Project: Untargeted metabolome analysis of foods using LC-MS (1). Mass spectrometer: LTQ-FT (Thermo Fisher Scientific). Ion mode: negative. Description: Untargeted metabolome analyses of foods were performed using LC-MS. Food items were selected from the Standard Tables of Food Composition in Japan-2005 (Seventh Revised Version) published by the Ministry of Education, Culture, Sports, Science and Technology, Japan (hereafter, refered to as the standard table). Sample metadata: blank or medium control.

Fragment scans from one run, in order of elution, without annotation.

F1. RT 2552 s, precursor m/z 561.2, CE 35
mid [8–33 %]	513.4 / 517.8 / 551.9 / 543.1 / 469.1 / 532.7 / 428.8 / 487.5 / 501.2 / 470.4
high [> 33 %]	462.6 / 552.8 / 515.0 / 538.5

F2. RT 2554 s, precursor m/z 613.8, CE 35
low [≤ 8 %]	589.8
mid [8–33 %]	513.0 / 605.7 / 441.3 / 526.0 / 552.0 / 549.2 / 604.3 / 519.0
high [> 33 %]	596.0 / 507.2 / 502.8 / 567.9 / 604.9

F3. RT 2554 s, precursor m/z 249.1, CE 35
low [≤ 8 %]	93.1 / 171.2 / 213.2 / 177.1
mid [8–33 %]	187.1
high [> 33 %]	231.1

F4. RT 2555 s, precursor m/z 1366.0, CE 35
mid [8–33 %]	1205.5
high [> 33 %]	1328.3

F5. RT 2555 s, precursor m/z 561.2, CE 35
mid [8–33 %]	471.1 / 259.2 / 261.0 / 493.3 / 516.1 / 425.8 / 465.2 / 512.4
high [> 33 %]	515.1 / 543.2 / 544.0 / 524.6 / 449.9 / 507.0

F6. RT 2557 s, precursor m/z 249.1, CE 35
low [≤ 8 %]	205.0 / 213.3
mid [8–33 %]	187.1
high [> 33 %]	231.2

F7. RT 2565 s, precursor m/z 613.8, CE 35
mid [8–33 %]	549.3 / 595.8 / 524.0 / 539.8 / 568.3 / 455.3 / 405.3 / 402.9
high [> 33 %]	567.4 / 538.4 / 575.3 / 577.1 / 582.9 / 594.9

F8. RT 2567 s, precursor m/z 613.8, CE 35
mid [8–33 %]	590.8 / 581.4 / 586.8 / 548.6 / 241.1 / 470.9 / 525.9 / 542.5
high [> 33 %]	595.3 / 568.0 / 524.9 / 596.0 / 604.5 / 569.6

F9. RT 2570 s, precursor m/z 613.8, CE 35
mid [8–33 %]	484.3 / 529.3 / 524.3
high [> 33 %]	570.0 / 567.2 / 595.0 / 596.2 / 455.0 / 529.9 / 517.3 / 605.7 / 591.5 / 577.4 / 604.5

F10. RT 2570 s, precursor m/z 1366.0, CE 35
high [> 33 %]	1206.5

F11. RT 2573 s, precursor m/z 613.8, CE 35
mid [8–33 %]	532.2 / 595.4 / 605.2 / 591.2 / 518.2 / 573.9 / 527.9 / 606.2 / 542.5
high [> 33 %]	566.8 / 590.4 / 596.2 / 568.0 / 535.2

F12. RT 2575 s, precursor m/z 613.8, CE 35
mid [8–33 %]	550.2 / 578.1 / 567.2 / 290.9 / 594.1 / 544.9 / 581.5 / 556.5
high [> 33 %]	595.0 / 568.1 / 560.7 / 596.0 / 587.4 / 613.8

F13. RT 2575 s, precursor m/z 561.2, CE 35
mid [8–33 %]	518.0 / 481.3 / 526.5 / 489.4 / 522.9
high [> 33 %]	542.8 / 539.7 / 515.4 / 529.5 / 537.6 / 510.9 / 477.2 / 534.0 / 496.3

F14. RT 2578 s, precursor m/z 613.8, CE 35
mid [8–33 %]	233.2 / 568.3 / 355.1 / 476.9 / 333.1 / 537.1 / 577.8 / 521.4 / 566.0 / 596.7 / 569.9
high [> 33 %]	595.8 / 481.5 / 516.9

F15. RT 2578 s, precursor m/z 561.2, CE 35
mid [8–33 %]	373.2 / 495.9 / 514.1 / 550.6 / 533.2 / 512.9 / 480.6 / 515.9 / 382.1
high [> 33 %]	500.0 / 552.1 / 515.2 / 543.0 / 473.0

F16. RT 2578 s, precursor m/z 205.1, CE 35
high [> 33 %]	187.1

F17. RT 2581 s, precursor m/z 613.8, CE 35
mid [8–33 %]	486.0 / 589.8 / 466.6 / 399.2 / 582.5
high [> 33 %]	568.0 / 570.4 / 567.2 / 591.3 / 524.6 / 604.8 / 528.9 / 571.6 / 594.8

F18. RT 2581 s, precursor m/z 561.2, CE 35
low [≤ 8 %]	499.4 / 537.7
mid [8–33 %]	514.9 / 544.6 / 469.2 / 441.0 / 525.0 / 538.7 / 541.0 / 325.1
high [> 33 %]	542.9 / 509.0 / 552.0 / 551.3

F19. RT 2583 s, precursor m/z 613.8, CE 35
mid [8–33 %]	525.7 / 517.6 / 556.0 / 544.7 / 584.7 / 523.1 / 596.2 / 515.2 / 523.9 / 570.1 / 540.3
high [> 33 %]	567.9 / 595.6 / 586.3

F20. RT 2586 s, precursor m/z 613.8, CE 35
mid [8–33 %]	570.2 / 541.8 / 511.6 / 596.0 / 483.9 / 590.8 / 497.1 / 542.8
high [> 33 %]	594.9 / 513.3 / 584.8 / 569.5 / 566.9 / 567.9

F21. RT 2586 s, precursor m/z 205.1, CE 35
high [> 33 %]	187.1

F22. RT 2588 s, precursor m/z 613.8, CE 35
mid [8–33 %]	606.6 / 584.4 / 371.1 / 567.8 / 478.3 / 577.1 / 518.4 / 513.0
high [> 33 %]	595.1 / 591.0 / 590.3 / 565.5 / 550.9 / 566.9

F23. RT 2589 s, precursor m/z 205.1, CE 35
low [≤ 8 %]	160.9
high [> 33 %]	187.1

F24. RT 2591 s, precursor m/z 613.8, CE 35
mid [8–33 %]	567.2 / 567.9 / 556.5 / 595.1 / 554.1 / 577.9 / 610.2 / 576.9 / 614.0
high [> 33 %]	590.4 / 595.9 / 569.4 / 586.5 / 605.1

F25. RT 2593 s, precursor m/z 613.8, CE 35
mid [8–33 %]	454.0 / 591.0 / 569.9 / 598.9 / 527.5
high [> 33 %]	596.0 / 595.1 / 568.1 / 567.2 / 604.7 / 603.4 / 495.5 / 455.5 / 535.0

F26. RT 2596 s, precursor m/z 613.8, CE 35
low [≤ 8 %]	546.3 / 545.1 / 513.0
mid [8–33 %]	570.0 / 499.5 / 568.3 / 504.8 / 435.2 / 527.3
high [> 33 %]	595.5 / 566.9 / 520.9 / 604.4 / 605.2

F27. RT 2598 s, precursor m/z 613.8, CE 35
mid [8–33 %]	589.9 / 586.2 / 540.1 / 531.8 / 457.2 / 550.7 / 502.4 / 509.0 / 518.2
high [> 33 %]	595.7 / 567.5 / 543.3 / 521.2 / 578.3

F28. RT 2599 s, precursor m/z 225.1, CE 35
low [≤ 8 %]	179.1
mid [8–33 %]	209.1
high [> 33 %]	207.1

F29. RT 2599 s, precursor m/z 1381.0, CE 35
high [> 33 %]	1362.3

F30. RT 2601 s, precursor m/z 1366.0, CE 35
mid [8–33 %]	865.0
high [> 33 %]	1206.2 / 1106.3
